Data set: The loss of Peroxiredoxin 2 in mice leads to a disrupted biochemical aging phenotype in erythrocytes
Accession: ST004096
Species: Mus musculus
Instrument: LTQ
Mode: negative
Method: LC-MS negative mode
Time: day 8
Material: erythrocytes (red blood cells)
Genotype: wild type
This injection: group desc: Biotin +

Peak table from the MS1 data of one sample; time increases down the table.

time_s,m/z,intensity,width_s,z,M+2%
334,309.4,6.7e3,4,-,-
334,526.3,6.3e3,3,-,-
334,843.6,6.2e3,6,-,-
334,868.0,5.7e3,4,-,-
334,470.3,5.1e3,5,-,-
334,376.4,4.8e3,2,-,-
334,848.4,4.8e3,4,-,-
334,195.1,4.3e3,5,-,-
334,613.5,3.9e3,4,-,-
334,694.2,3.9e3,7,-,-
334,455.1,3.7e3,3,-,-
334,154.2,3.6e3,11,-,-
334,640.3,3.4e3,3,-,-
334,598.5,2.5e3,3,-,-
335,295.3,1.1e4,4,-,-
335,525.2,1.1e4,4,-,-
335,804.5,6.3e3,3,-,-
335,504.5,5.5e3,5,-,-
335,503.4,5.3e3,4,-,-
335,223.2,5.2e3,9,-,-
335,581.3,5.1e3,5,-,-
335,203.2,4.4e3,3,-,-
335,768.5,4.4e3,3,-,-
335,691.7,9.8e3,2,-,-
335,762.5,8.4e3,9,-,-
335,644.6,7.1e3,12,-,-
335,296.4,6.5e3,4,-,-
335,463.4,6.0e3,6,-,-
335,802.5,5.8e3,2,-,-
335,902.7,3.6e3,4,-,-
335,631.5,2.3e3,4,-,-
336,476.4,1.1e4,3,-,-
336,720.8,1.1e4,2,-,-
336,664.7,9.4e3,9,-,-
336,442.5,9.1e3,4,-,-
336,660.6,8.8e3,5,-,-
336,438.5,8.6e3,6,-,-
336,882.3,8.1e3,2,-,-
336,554.0,4.0e3,2,-,-
336,584.0,3.4e3,3,-,-
336,580.1,3.1e3,7,-,-
336,895.8,2.8e3,3,-,-
336,686.9,2.3e3,2,-,-
336,662.7,8.7e3,6,-,-
336,694.9,7.7e3,1,-,-
336,653.7,5.6e3,2,-,-
336,887.8,5.1e3,5,-,-
336,136.2,4.8e3,3,-,-
336,709.5,3.7e3,5,-,-
336,800.3,3.4e3,4,-,-
336,225.1,9.2e3,3,-,-
336,843.0,8.2e3,2,-,-
336,553.2,6.4e3,2,-,-
336,903.8,6.3e3,4,-,-
336,679.1,4.8e3,5,-,-
336,371.4,4.2e3,4,-,-
336,565.6,4.1e3,3,-,-
336,176.2,4.0e3,9,-,-
337,845.2,1.3e4,6,-,-
337,573.3,1.0e4,2,-,-
337,721.5,1.0e4,1,-,-
337,394.5,8.9e3,2,-,-
337,397.5,8.7e3,11,-,-
337,507.6,6.9e3,7,-,-
337,162.1,6.4e3,3,-,-
337,724.6,6.2e3,3,-,-
337,702.5,6.0e3,2,-,-
337,792.5,1.3e4,2,-,-
337,169.2,1.1e4,2,-,-
337,239.2,9.1e3,5,-,-
337,545.5,9.0e3,3,-,-
337,356.5,7.1e3,2,-,-
337,466.4,6.6e3,5,-,-
337,723.6,6.3e3,6,-,-
337,692.5,5.9e3,9,-,-
338,742.5,1.2e4,2,1,-
338,430.7,1.2e4,3,-,-
338,355.4,1.2e4,2,-,-
338,167.2,1.2e4,3,-,-
338,766.4,1.1e4,3,-,-
338,575.0,1.1e4,2,-,-
338,911.9,9.0e3,4,-,-
338,619.9,8.3e3,6,-,-
338,188.2,8.0e3,2,-,-
338,384.3,7.9e3,2,-,-
338,440.3,7.9e3,3,-,-
338,672.0,5.7e3,3,-,-
338,467.3,5.6e3,3,-,-
338,588.5,5.1e3,3,-,-
338,632.4,4.4e3,5,-,-
338,263.3,4.3e3,7,-,-
338,368.2,4.2e3,5,-,-
338,814.7,3.5e3,3,-,-
338,453.2,1.3e4,3,-,-
338,469.2,1.3e4,3,-,-
338,574.3,1.3e4,3,-,-
338,784.5,1.1e4,6,-,-
338,393.0,8.8e3,3,-,-
338,826.2,8.5e3,3,-,-
338,291.4,8.3e3,4,-,-
338,499.7,7.8e3,4,-,-
338,337.5,7.7e3,3,-,-
338,871.1,7.1e3,4,-,-
338,434.3,5.9e3,4,-,-
338,194.4,5.1e3,2,-,-
338,290.4,4.6e3,2,-,-
338,500.9,1.2e4,3,-,-
338,338.1,1.1e4,2,-,-
338,395.4,1.1e4,5,-,-
338,131.2,1.1e4,6,-,-
338,410.4,9.9e3,4,-,-
338,141.1,9.0e3,12,-,-
338,555.6,8.3e3,4,-,-
338,443.3,8.1e3,3,-,-
338,804.3,7.4e3,3,-,-
338,128.2,6.7e3,3,-,-
338,264.4,5.5e3,2,-,-
338,210.2,5.0e3,5,-,-
338,196.2,4.3e3,10,-,-
339,476.4,1.0e4,3,-,-
339,478.4,1.0e4,5,-,-
339,849.3,7.9e3,3,-,-
339,597.6,7.8e3,2,-,-
339,557.7,3.7e3,2,-,-
339,859.1,1.3e4,5,-,-
339,843.3,1.3e4,2,-,-
339,506.7,1.1e4,3,-,-
339,511.8,8.8e3,2,1,-
339,408.9,8.4e3,6,-,-
339,226.3,7.7e3,1,-,-
339,750.5,6.9e3,6,-,-
339,127.1,6.5e3,5,-,-
339,204.3,6.1e3,1,-,-
339,882.1,5.8e3,7,-,-
339,154.1,5.3e3,3,-,-
339,385.1,4.4e3,5,-,-
340,730.2,1.2e4,1,1,-
340,795.2,1.2e4,8,1,-
340,615.0,1.0e4,2,-,-
340,303.4,7.7e3,8,-,-
340,367.4,6.8e3,3,-,-
340,424.5,6.6e3,4,-,-
340,590.5,6.5e3,3,-,-
340,302.5,5.4e3,6,-,-
340,891.2,4.3e3,2,-,-
340,710.3,4.0e3,4,-,-
340,534.2,3.7e3,3,-,-
340,828.7,3.3e3,4,-,-
340,407.9,1.0e4,4,-,-
340,654.0,8.9e3,6,-,-
340,817.3,7.4e3,10,-,-
340,785.5,7.4e3,4,-,-
340,593.6,7.2e3,4,-,-
340,612.8,6.3e3,4,1,-
340,522.4,6.3e3,4,-,-
340,100.2,5.5e3,8,-,-
340,681.6,4.4e3,3,-,-
340,693.4,3.4e3,4,-,-
340,398.6,8.6e3,4,-,-
340,381.2,8.1e3,5,-,-
340,837.4,7.3e3,6,-,-
340,341.4,6.5e3,4,-,-
340,383.3,5.6e3,6,-,-
340,288.3,4.9e3,2,-,-
340,752.2,4.6e3,4,-,-
340,456.4,3.9e3,6,-,-
340,535.8,3.9e3,3,-,-
340,772.6,3.4e3,4,-,-
341,721.8,8.2e3,3,-,-
341,768.3,7.2e3,3,-,-
341,174.1,6.7e3,7,-,-
341,901.8,3.7e3,3,-,-
341,441.5,1.3e4,3,-,-
341,526.4,1.0e4,3,-,-
341,668.0,1.0e4,2,-,-
341,732.5,7.0e3,5,-,-
341,168.2,6.6e3,6,-,-
341,217.1,5.3e3,12,-,-
341,864.2,5.1e3,4,-,-
341,701.6,4.8e3,10,-,-
341,890.0,4.7e3,3,-,-
341,376.3,4.7e3,3,-,-
341,296.7,4.0e3,6,-,-
342,464.9,1.1e4,3,-,-
342,665.8,9.3e3,2,-,-
342,513.5,8.2e3,2,-,-
342,452.3,5.8e3,4,-,-
342,871.3,5.2e3,4,-,-
342,830.2,8.9e3,7,-,-
342,652.7,8.9e3,28,-,-
342,312.5,6.9e3,5,-,-
342,391.3,6.6e3,2,-,-
342,394.5,5.1e3,4,-,-
342,817.0,4.6e3,5,-,-
342,780.3,4.3e3,3,-,-
342,544.3,2.8e3,3,-,-
342,618.9,2.3e3,3,-,-
342,527.6,1.2e4,3,-,-
342,528.7,1.2e4,3,-,-
342,690.8,1.1e4,4,1,-
